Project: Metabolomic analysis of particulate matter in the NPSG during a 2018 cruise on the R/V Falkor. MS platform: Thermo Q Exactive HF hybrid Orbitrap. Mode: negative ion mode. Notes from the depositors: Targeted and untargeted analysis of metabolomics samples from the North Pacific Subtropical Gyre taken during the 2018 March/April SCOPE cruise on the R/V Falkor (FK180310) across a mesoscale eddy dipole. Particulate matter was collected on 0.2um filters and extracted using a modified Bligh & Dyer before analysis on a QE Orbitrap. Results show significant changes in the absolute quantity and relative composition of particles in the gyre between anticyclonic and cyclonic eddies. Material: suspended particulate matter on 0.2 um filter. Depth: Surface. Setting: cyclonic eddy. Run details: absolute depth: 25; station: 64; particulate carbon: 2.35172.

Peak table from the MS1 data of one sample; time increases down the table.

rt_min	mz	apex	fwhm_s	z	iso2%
10.17	125.899	1.9e5	24	-	-
10.17	219.051	1.2e5	12	-	-
10.18	65.013	3.5e5	6	-	-
10.18	60.957	2.7e5	68	-	-
10.18	127.039	2.2e5	100	-	-
10.18	71.013	1.7e5	28	-	-
10.18	99.019	1.5e5	32	-	-
10.18	61.009	1.0e5	10	-	-
10.18	149.046	9.4e4	10	-	-
10.20	115.075	4.1e5	152	-	-
10.20	92.024	3.2e5	6	-	-
10.20	136.051	2.8e5	5	-	-
10.20	75.008	1.6e5	92	-	-
10.20	263.114	1.3e5	9	-	-
10.20	122.966	9.5e4	6	-	-
10.21	163.062	3.2e5	6	-	-
10.21	122.035	2.6e5	5	-	-
10.21	157.051	2.6e5	11	-	-
10.21	101.060	2.4e5	57	-	-
10.21	187.061	2.2e5	28	-	-
10.21	124.051	1.7e5	7	-	-
10.21	95.024	1.3e5	8	-	-
10.21	125.035	1.3e5	8	-	-
10.21	90.009	1.1e5	5	-	-
10.21	138.066	7.7e4	8	-	-
10.23	61.017	2.5e5	11	-	-
10.24	60.870	3.5e5	7	-	-
10.24	289.130	1.7e5	47	-	-
10.26	283.264	3.5e5	212	-	-
10.26	187.097	1.3e5	56	-	-
10.27	165.019	5.2e5	20	-	-
10.30	256.947	1.8e5	63	-	-
10.30	206.075	1.6e5	37	-	-
10.32	117.055	9.3e4	7	-	-
10.33	273.098	9.0e4	11	-	-
10.35	80.011	5.5e5	4	-	-
10.35	142.962	2.4e5	12	-	-
10.35	108.936	1.3e5	11	-	-
10.35	93.960	1.2e5	9	-	-
10.35	128.034	9.2e4	12	-	-
10.35	171.102	8.2e4	14	-	-
10.36	121.028	2.9e5	25	-	-
10.36	172.957	2.4e5	19	-	-
10.36	61.006	1.5e5	26	-	-
10.36	61.010	1.5e5	17	-	-
10.36	238.949	1.4e5	9	-	-
10.36	173.977	1.2e5	11	-	-
10.36	174.974	1.1e5	5	-	-
10.36	154.947	1.1e5	25	-	-
10.36	117.003	8.1e4	6	-	-
10.38	61.001	5.5e5	8	-	-
10.38	95.979	3.2e5	98	-	-
10.38	61.036	2.4e5	37	-	-
10.38	201.113	9.9e4	14	-	-
10.39	166.054	2.2e5	54	-	-
10.39	333.156	8.5e4	24	-	-
10.39	317.161	7.6e4	7	-	-
10.41	130.040	6.0e5	4	-	-
10.41	120.056	5.1e5	7	-	-
10.41	157.051	4.8e5	8	-	-
10.41	105.045	4.7e5	8	-	-
10.41	121.051	4.4e5	6	-	-
10.41	122.035	3.3e5	7	-	-
10.41	133.051	3.2e5	8	-	-
10.41	189.077	2.9e5	12	-	-
10.41	162.067	2.7e5	11	-	-
10.41	186.078	2.5e5	10	-	-
10.41	202.073	2.1e5	7	-	-
10.41	172.062	2.1e5	5	-	-
10.41	201.077	2.1e5	17	-	-
10.41	173.082	1.9e5	6	-	-
10.41	93.008	1.6e5	7	-	-
10.41	198.078	1.4e5	7	-	-
10.41	96.911	1.4e5	9	-	-
10.41	157.015	1.3e5	7	-	-
10.41	217.072	6.5e4	8	-	-
10.42	113.060	8.5e4	13	-	-
10.42	153.019	7.4e4	7	-	-
10.44	243.124	1.4e5	83	-	-
10.45	65.013	6.2e5	4	-	-
10.45	92.024	5.5e5	5	-	-
10.45	107.024	3.3e5	15	-	-
10.45	110.035	2.1e5	4	-	-
10.45	95.024	2.0e5	19	-	-
10.45	108.019	2.0e5	10	-	-
10.45	125.035	1.9e5	5	-	-
10.45	259.119	1.8e5	79	-	-
10.45	99.019	1.7e5	13	-	-
10.45	177.077	1.7e5	41	-	-
10.45	97.040	1.6e5	7	-	-
10.45	94.913	1.5e5	5	-	-
10.45	174.941	1.3e5	10	-	-
10.45	164.046	1.3e5	8	-	-
10.48	74.024	6.3e5	16	-	-
10.48	173.045	5.5e5	121	-	-
10.48	114.019	1.1e5	13	-	-
10.50	60.869	4.8e5	7	-	-
10.50	134.960	3.2e5	94	-	-
10.50	150.959	1.3e5	7	-	-
10.50	174.974	1.0e5	7	-	-
10.50	104.034	1.0e5	8	-	-
10.50	174.889	8.7e4	11	-	-
10.50	117.091	6.4e4	6	-	-
10.53	129.018	5.5e5	85	-	-
10.53	213.149	1.6e5	6	-	-
10.53	237.124	9.8e4	13	-	-
10.56	173.977	1.1e5	21	-	-
10.56	217.108	1.0e5	11	-	-
10.56	117.003	8.7e4	5	-	-
10.57	60.870	4.4e5	6	-	-
10.57	61.027	2.7e5	58	-	-
10.57	227.347	1.7e5	58	-	-
10.57	221.067	1.5e5	44	-	-
10.57	101.034	1.3e5	28	-	-
10.57	83.049	9.9e4	17	-	-
10.57	317.161	8.4e4	9	-	-
10.59	118.040	4.4e5	7	-	-
10.59	144.056	1.8e5	14	-	-
10.59	160.051	1.3e5	10	-	-
10.59	121.040	1.2e5	10	-	-
10.60	171.067	2.8e5	13	-	-
10.60	273.135	1.0e5	44	-	-
10.62	196.025	1.8e5	49	-	-
10.63	214.048	1.0e5	7	-	-
10.65	273.098	7.0e4	6	-	-
10.66	157.015	1.1e5	12	-	-
10.66	61.011	9.3e4	8	-	-
10.66	96.056	9.1e4	10	-	-
10.66	391.021	8.0e4	11	-	-
10.68	157.997	1.3e5	34	-	-
10.69	115.039	2.3e5	67	-	-
10.69	96.976	2.0e5	64	-	-
10.73	346.056	4.7e5	29	-	-
10.73	61.009	1.3e5	36	-	-
10.73	132.867	8.4e4	7	-	-
10.74	351.041	6.7e5	31	1	-
10.74	187.097	1.1e5	8	-	-
10.74	154.946	8.3e4	8	-	-
10.76	105.959	2.2e5	43	-	-
10.76	213.073	1.1e5	5	-	-
10.77	82.029	5.6e5	4	-	-
10.77	136.051	4.4e5	11	-	-
10.77	163.062	3.7e5	5	-	-
10.77	122.035	3.2e5	14	-	-
10.77	110.035	2.8e5	12	-	-
10.77	65.997	2.7e5	29	-	-
10.77	108.019	2.5e5	13	-	-
10.80	85.028	2.5e5	75	-	-
10.80	61.017	2.2e5	6	-	-
10.80	135.982	1.5e5	10	-	-
10.80	171.138	1.3e5	17	-	-
10.80	136.979	8.0e4	5	-	-
10.82	131.082	7.7e4	5	-	-
10.83	231.087	1.4e5	17	-	-
10.83	217.108	9.5e4	15	-	-
10.83	193.973	8.4e4	6	-	-
10.85	194.996	2.1e5	17	-	-
10.86	339.905	2.7e5	37	-	-
10.86	168.027	1.3e5	13	-	-
10.88	60.870	5.6e5	17	-	-
10.88	148.051	4.4e5	11	-	-
10.88	134.035	4.4e5	4	-	-
10.88	120.056	4.3e5	5	-	-
10.88	157.051	4.0e5	5	-	-
10.88	133.051	3.0e5	13	-	-
10.88	111.055	1.9e5	16	-	-
10.88	149.962	8.9e4	35	-	-
10.89	317.055	6.1e5	14	-	-
10.89	186.025	3.5e5	14	-	-
10.89	128.034	2.9e5	16	-	-
10.89	233.103	1.1e5	15	-	-
10.89	171.102	1.0e5	5	-	-
10.89	174.974	1.0e5	16	-	-
10.89	152.034	7.7e4	9	-	-
10.91	61.002	4.2e5	5	-	-
10.91	94.963	8.1e4	8	-	-
10.92	102.055	3.2e5	12	-	-
10.92	113.060	9.1e4	9	-	-
10.92	271.119	9.1e4	7	-	-
10.94	277.130	2.2e5	24	-	-
10.95	217.072	7.5e4	8	-	-
10.97	375.119	2.3e5	14	-	-
10.98	129.055	2.5e5	17	-	-
10.98	61.009	1.5e5	23	-	-
10.98	173.977	9.4e4	12	-	-
10.98	146.071	9.0e4	9	-	-
11.00	61.017	4.4e5	5	-	-
11.00	341.109	1.4e5	17	-	-
11.00	155.071	1.4e5	10	-	-
11.00	108.019	1.2e5	7	-	-
11.00	142.962	1.0e5	15	-	-
11.01	68.013	4.8e5	8	-	-
11.01	92.024	4.3e5	7	-	-
11.01	136.051	3.9e5	7	-	-
11.01	65.013	3.5e5	10	-	-
11.01	352.146	3.0e5	12	-	-
11.01	65.997	2.7e5	12	-	-
11.01	138.066	2.5e5	7	-	-
11.01	124.051	2.3e5	6	-	-
11.01	95.024	2.1e5	9	-	-
11.01	111.019	1.9e5	5	-	-
11.01	114.019	1.7e5	8	-	-
11.01	99.019	1.4e5	8	-	-
11.01	149.046	1.2e5	12	-	-
11.01	172.062	1.1e5	9	-	-
11.01	144.056	9.4e4	6	-	-
11.03	337.906	5.1e5	132	-	-
11.03	61.036	1.6e5	25	-	-
11.03	61.009	1.5e5	11	-	-
11.03	60.974	1.4e5	10	-	-
11.03	158.008	6.6e4	5	-	-
11.04	60.957	2.6e5	16	-	-
11.04	179.056	1.6e5	13	-	-
11.04	103.998	1.2e5	50	-	-
11.06	214.070	5.2e5	213	-	-
11.06	122.035	2.5e5	9	-	-
11.06	110.035	1.4e5	12	-	-
11.06	103.039	1.3e5	14	-	-
11.09	61.026	1.9e5	11	-	-
11.10	346.872	5.9e5	4	-	-
11.10	156.942	3.4e5	6	-	-
11.10	149.994	1.2e5	52	-	-
11.10	273.135	9.4e4	8	-	-
11.12	61.017	5.0e5	5	-	-
11.12	191.056	4.3e5	99	-	-
11.12	157.997	1.0e5	27	-	-
11.13	61.002	5.6e5	6	-	-
11.13	88.039	1.1e5	27	-	-
11.15	83.049	1.1e5	26	-	-
11.16	87.044	2.5e5	85	-	-
11.16	133.051	1.8e5	6	-	-
11.16	162.066	1.7e5	8	-	-
11.16	157.000	9.3e4	13	-	-
11.18	132.029	6.6e5	21	-	-
11.18	131.034	4.6e5	25	-	-
11.18	61.027	2.7e5	25	-	-
11.18	429.126	1.2e5	14	-	-
11.18	333.156	8.2e4	9	-	-
11.19	60.974	1.4e5	15	-	-
11.19	172.010	1.2e5	26	-	-
11.19	171.138	9.6e4	7	-	-
11.21	91.021	2.2e5	67	-	-
11.21	117.091	9.0e4	6	-	-
11.22	415.146	1.4e5	12	-	-
11.22	174.974	7.6e4	11	-	-
11.24	191.975	2.3e5	94	-	-
11.24	231.087	1.1e5	20	-	-
11.25	190.974	6.4e5	195	-	-
11.27	60.967	5.8e5	18	-	-
11.27	60.870	5.2e5	13	-	-
11.27	213.149	1.2e5	29	-	-
11.28	221.067	1.3e5	16	-	-
11.31	171.138	8.3e4	18	-	-
11.33	61.017	4.1e5	4	-	-
11.33	206.952	2.2e5	108	-	-
11.33	155.071	8.4e4	16	-	-
11.34	61.009	1.6e5	40	-	-
11.36	256.237	1.1e5	5	-	-
11.36	61.004	1.0e5	7	-	-
11.37	157.000	1.2e5	9	-	-
11.39	65.013	3.3e5	5	-	-
11.39	86.024	2.1e5	20	-	-
11.39	227.350	1.7e5	5	-	-
11.39	96.008	8.1e4	8	-	-
11.41	83.049	7.9e4	7	-	-
11.42	82.029	3.8e5	7	-	-
11.42	68.013	3.7e5	8	-	-
11.42	111.055	2.1e5	5	-	-
11.42	114.019	1.5e5	7	-	-
11.42	157.997	1.1e5	12	-	-
11.42	187.061	1.0e5	11	-	-
11.42	149.046	9.3e4	8	-	-
11.44	81.045	2.6e5	19	-	-
11.45	61.036	2.6e5	25	-	-
11.45	213.073	1.0e5	10	-	-
11.47	60.974	1.6e5	17	-	-
11.48	61.027	2.7e5	35	-	-
11.48	129.055	2.5e5	104	-	-
11.48	243.124	1.1e5	24	-	-
11.50	66.009	2.2e5	20	-	-
11.51	60.870	5.7e5	5	-	-
11.51	177.040	2.2e5	69	-	-
11.51	189.040	2.0e5	10	-	-
11.53	94.913	1.6e5	7	-	-
11.53	84.008	1.1e5	14	-	-
11.53	168.005	1.1e5	5	-	-
11.54	148.051	5.4e5	4	-	-
11.54	105.045	5.4e5	4	-	-
11.54	120.056	5.2e5	5	-	-
11.54	121.051	5.1e5	4	-	-
11.54	92.024	4.8e5	6	-	-
11.54	130.040	4.8e5	6	-	-
11.54	134.035	4.7e5	6	-	-
11.54	118.040	4.6e5	4	-	-
11.54	171.067	4.4e5	8	-	-
11.54	136.051	4.1e5	4	-	-
11.54	163.062	3.7e5	5	-	-
11.54	157.051	3.7e5	5	-	-
11.54	90.009	3.5e5	4	-	-
11.54	150.066	3.4e5	7	-	-
11.54	122.035	3.1e5	5	-	-
11.54	133.051	3.1e5	5	-	-
11.54	93.008	2.4e5	10	-	-
11.54	147.067	2.4e5	9	-	-
11.54	162.066	2.3e5	5	-	-
11.54	186.078	2.3e5	15	-	-
11.54	189.077	2.2e5	5	-	-
11.54	95.024	2.2e5	6	-	-
11.54	198.078	2.0e5	6	-	-
11.54	108.019	1.9e5	15	-	-
11.54	146.071	1.8e5	12	-	-
11.54	173.082	1.7e5	21	-	-
11.54	185.082	1.6e5	109	-	-
11.54	201.077	1.5e5	13	-	-
11.54	187.062	1.3e5	15	-	-
11.54	149.994	1.1e5	9	-	-
11.56	73.028	3.3e5	46	-	-
11.56	77.053	1.7e5	15	-	-
11.56	135.944	1.2e5	24	-	-
11.56	103.039	1.0e5	21	-	-
11.57	96.911	1.3e5	25	-	-
11.57	217.108	7.7e4	15	-	-
11.59	65.997	2.6e5	18	-	-
11.59	96.056	1.1e5	14	-	-
11.59	233.103	9.0e4	11	-	-
11.62	60.870	4.5e5	10	-	-
11.62	213.149	1.2e5	27	-	-
11.63	89.023	1.2e5	34	-	-
11.65	101.034	1.1e5	22	-	-
11.65	157.015	1.1e5	15	-	-
11.65	171.102	9.8e4	10	-	-
11.66	97.065	1.0e5	33	-	-
11.66	193.973	8.3e4	12	-	-
11.68	213.073	1.0e5	8	-	-
11.69	61.017	6.6e5	24	-	-
11.69	131.035	2.8e5	11	-	-
11.69	162.067	1.2e5	6	-	-
11.71	171.015	2.1e5	13	-	-
11.72	61.005	1.6e5	17	-	-
11.72	160.051	8.8e4	6	-	-
11.75	157.015	9.0e4	7	-	-
11.77	60.979	1.5e5	30	-	-
11.77	137.035	8.7e4	8	-	-
11.77	117.091	6.5e4	8	-	-
11.78	61.003	4.0e5	5	-	-
11.78	61.036	2.2e5	15	-	-
11.80	245.103	7.4e4	5	-	-
11.81	100.039	1.0e5	5	-	-
11.84	60.967	6.7e5	6	-	-
11.84	60.870	4.9e5	8	-	-
11.84	60.974	1.6e5	20	-	-
11.84	141.965	1.1e5	16	-	-
11.86	61.017	3.6e5	8	-	-
11.86	61.009	1.6e5	20	-	-
11.86	60.980	1.3e5	13	-	-
11.87	179.056	1.6e5	11	-	-
11.87	421.075	1.1e5	12	-	-
11.89	150.959	1.3e5	67	-	-
11.92	157.051	3.1e5	5	-	-
11.92	503.163	1.5e5	23	-	-
11.93	101.023	1.4e5	48	-	-
11.93	231.087	9.6e4	28	-	-
11.95	227.346	1.8e5	57	-	-
11.96	61.027	2.6e5	18	-	-
11.96	201.077	1.2e5	21	-	-
11.96	148.032	1.1e5	14	-	-
11.96	217.108	9.0e4	7	-	-
11.96	208.949	7.6e4	10	-	-
11.98	102.988	2.3e5	59	-	-
12.01	289.130	1.5e5	68	-	-
12.01	135.982	1.2e5	90	-	-
12.01	149.994	1.0e5	28	-	-
12.03	98.024	1.9e5	17	-	-
12.03	61.009	1.6e5	13	-	-
12.03	219.087	7.4e4	13	-	-
12.04	174.940	1.9e5	38	-	-
12.04	60.979	1.7e5	18	-	-
12.04	74.024	1.4e5	9	-	-
12.04	111.055	1.1e5	7	-	-
12.04	89.023	1.1e5	7	-	-
12.06	173.008	1.8e5	24	-	-
12.06	101.034	1.4e5	20	-	-
12.06	60.974	1.4e5	7	-	-
12.06	157.000	8.9e4	11	-	-
12.07	171.138	1.3e5	8	-	-
12.07	128.034	9.3e4	6	-	-
12.07	94.913	8.8e4	6	-	-
12.07	207.953	6.3e4	8	-	-
12.09	121.028	1.8e5	35	-	-
12.12	180.958	2.6e5	4	-	-
12.12	142.962	1.5e5	21	-	-
12.15	136.076	9.5e4	13	-	-
12.15	76.997	9.0e4	10	-	-
12.16	162.067	1.5e5	11	-	-
12.18	141.965	9.3e4	8	-	-
12.19	75.008	1.6e5	113	-	-
12.19	116.933	1.5e5	84	-	-
12.19	114.019	1.2e5	5	-	-
12.21	165.019	2.5e5	21	-	-
12.22	171.138	8.4e4	13	-	-
